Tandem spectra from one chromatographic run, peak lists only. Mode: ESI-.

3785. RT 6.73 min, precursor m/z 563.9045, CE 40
78.9587   30
201.0712   495
202.0788   1000
203.0873   941
296.8082   33

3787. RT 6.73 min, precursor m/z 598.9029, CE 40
201.0718   500
202.0788   1000
203.0872   983

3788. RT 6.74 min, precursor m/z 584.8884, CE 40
201.0718   560
202.0788   861
202.9793   38
203.0873   1000
219.0820   58
233.8551   33

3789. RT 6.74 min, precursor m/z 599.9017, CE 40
201.0713   522
202.0788   1000
202.9788   36
203.0869   985

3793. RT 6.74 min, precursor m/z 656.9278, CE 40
115.9807   31
201.0714   566
202.0788   958
203.0506   33
203.0872   1000

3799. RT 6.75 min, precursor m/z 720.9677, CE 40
78.9589   34
201.0714   448
202.0788   982
203.0871   1000
664.7236   30

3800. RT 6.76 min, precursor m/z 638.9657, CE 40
78.9595   44
201.0714   420
202.0788   860
203.0869   1000
334.0761   31
409.0547   31
638.9622   46

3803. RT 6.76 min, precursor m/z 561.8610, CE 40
78.9592   56
201.0715   471
202.0788   979
203.0867   1000
233.8544   35
295.8093   53
313.8198   106
544.8959   121

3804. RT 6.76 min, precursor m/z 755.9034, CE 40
201.0713   549
202.0788   988
203.0519   37
203.0869   1000

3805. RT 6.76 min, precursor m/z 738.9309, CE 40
201.0716   458
201.0932   47
202.0788   919
203.0306   43
203.0870   1000
312.3084   35

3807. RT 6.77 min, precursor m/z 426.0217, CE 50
78.9592   166
134.0472   41
201.0716   435
202.0788   1000
203.0869   993
378.6667   31

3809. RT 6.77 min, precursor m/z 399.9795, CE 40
59.0139   140
190.2154   34
201.0715   469
202.0788   905
203.0870   1000
235.9742   94

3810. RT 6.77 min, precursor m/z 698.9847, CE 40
201.0717   508
202.0788   989
203.0871   1000
217.0226   30

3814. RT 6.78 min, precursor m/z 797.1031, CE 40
201.0715   491
202.0788   924
203.0869   1000
219.0811   32
622.9870   58

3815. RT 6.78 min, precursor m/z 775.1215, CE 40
201.0714   410
202.0558   60
202.0788   816
203.0869   1000
219.0796   31

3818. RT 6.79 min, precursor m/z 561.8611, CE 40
201.0716   452
202.0788   1000
203.0871   900
219.0829   43
294.8133   43
312.8252   36
518.8552   32

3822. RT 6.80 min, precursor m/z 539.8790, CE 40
55.9074   31
78.9594   86
90.9098   33
144.0939   38
201.0715   540
202.0788   993
203.0305   34
203.0873   1000
295.8090   60
313.8199   92
521.8696   86

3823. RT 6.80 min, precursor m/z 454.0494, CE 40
201.0714   443
202.0788   871
203.0869   1000

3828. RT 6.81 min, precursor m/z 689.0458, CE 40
201.0718   519
202.0788   991
203.0873   1000
219.0820   33

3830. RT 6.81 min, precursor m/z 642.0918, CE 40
201.0495   32
201.0715   523
202.0788   1000
203.0871   997
219.0828   37

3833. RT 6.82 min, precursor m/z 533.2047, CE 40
173.1050   35
201.0714   540
202.0788   899
203.0871   1000
219.0828   36

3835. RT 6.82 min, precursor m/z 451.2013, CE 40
131.0825   76
173.1054   38
201.0715   454
202.0788   925
203.0870   1000
219.0818   30

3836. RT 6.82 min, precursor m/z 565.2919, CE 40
131.0828   45
173.1048   59
201.0714   481
202.0788   930
203.0871   1000
219.0819   36

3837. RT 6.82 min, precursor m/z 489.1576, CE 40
96.9698   56
201.0713   419
202.0788   982
202.9768   30
203.0871   1000
293.0630   33

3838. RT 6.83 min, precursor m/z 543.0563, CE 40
201.0715   544
202.0788   969
203.0870   1000

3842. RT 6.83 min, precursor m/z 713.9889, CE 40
201.0715   561
202.0788   938
203.0871   1000
219.0822   32
539.8807   34

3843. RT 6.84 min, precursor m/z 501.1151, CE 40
96.9699   37
201.0715   576
202.0788   970
203.0871   1000
219.0822   49

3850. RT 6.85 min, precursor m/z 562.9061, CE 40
78.9589   44
119.9794   31
201.0714   471
202.0788   984
203.0870   1000
233.8527   32
295.8108   32
313.8206   79
544.8965   71

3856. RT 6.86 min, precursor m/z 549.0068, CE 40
201.0717   415
201.0932   41
202.0788   909
203.0872   1000

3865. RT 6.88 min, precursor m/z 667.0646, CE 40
118.9062   31
142.0337   30
201.0712   510
201.0926   41
202.0788   1000
203.0338   31
203.0870   995
232.9560   34

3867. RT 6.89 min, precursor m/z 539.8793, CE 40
201.0494   30
201.0715   485
202.0788   856
203.0870   1000

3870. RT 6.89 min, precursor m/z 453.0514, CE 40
59.0141   44
201.0715   490
202.0788   929
202.9783   31
203.0872   1000

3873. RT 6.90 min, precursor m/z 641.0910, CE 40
201.0715   425
202.0788   892
202.1031   37
203.0870   1000

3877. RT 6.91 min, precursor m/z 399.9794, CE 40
59.0140   86
201.0715   528
202.0788   956
203.0871   1000
235.9723   42

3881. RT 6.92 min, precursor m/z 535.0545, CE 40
201.0715   471
202.0788   928
203.0869   1000

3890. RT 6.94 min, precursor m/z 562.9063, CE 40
201.0714   478
202.0788   933
203.0868   1000
313.8217   55
544.8934   32

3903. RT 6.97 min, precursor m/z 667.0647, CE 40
201.0716   495
202.0788   933
202.9774   35
203.0868   1000
233.9531   31

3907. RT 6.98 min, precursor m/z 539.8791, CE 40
201.0719   458
202.0788   957
203.0872   1000
313.8215   41

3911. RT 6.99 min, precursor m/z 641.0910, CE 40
76.9457   37
201.0715   601
202.0788   1000
203.0872   945
317.0587   40
523.5301   34

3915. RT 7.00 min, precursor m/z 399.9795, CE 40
55.0435   33
59.0140   151
201.0712   506
202.0788   1000
203.0865   978
235.9744   69
335.9009   35

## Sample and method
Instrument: Thermo Orbitrap Exploris 120
Preparation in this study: Cells extracted with cold 80% methanol, sonicated, dried under nitrogen and reconstituted. HILIC ( Atlantis Premier BEH Z-HILIC) on Orbitrap Exploris 120, negative ESI, m/z 70-1050, MS2 HCD.
Run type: pooled QC
Sample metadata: chromatography: HILIC; Atlantis Premier BEH Z-HILIC Column (2.1 × 100 mm, 1.7 μm); material: Colon
Dataset: Metabolic Flux Analysis of Glycolysis and the Pentose Phosphate Pathway Using U-¹³C-Glucose Stable Isotope Tracing in WT type and TIGAR-knockout HIEC-6 cells
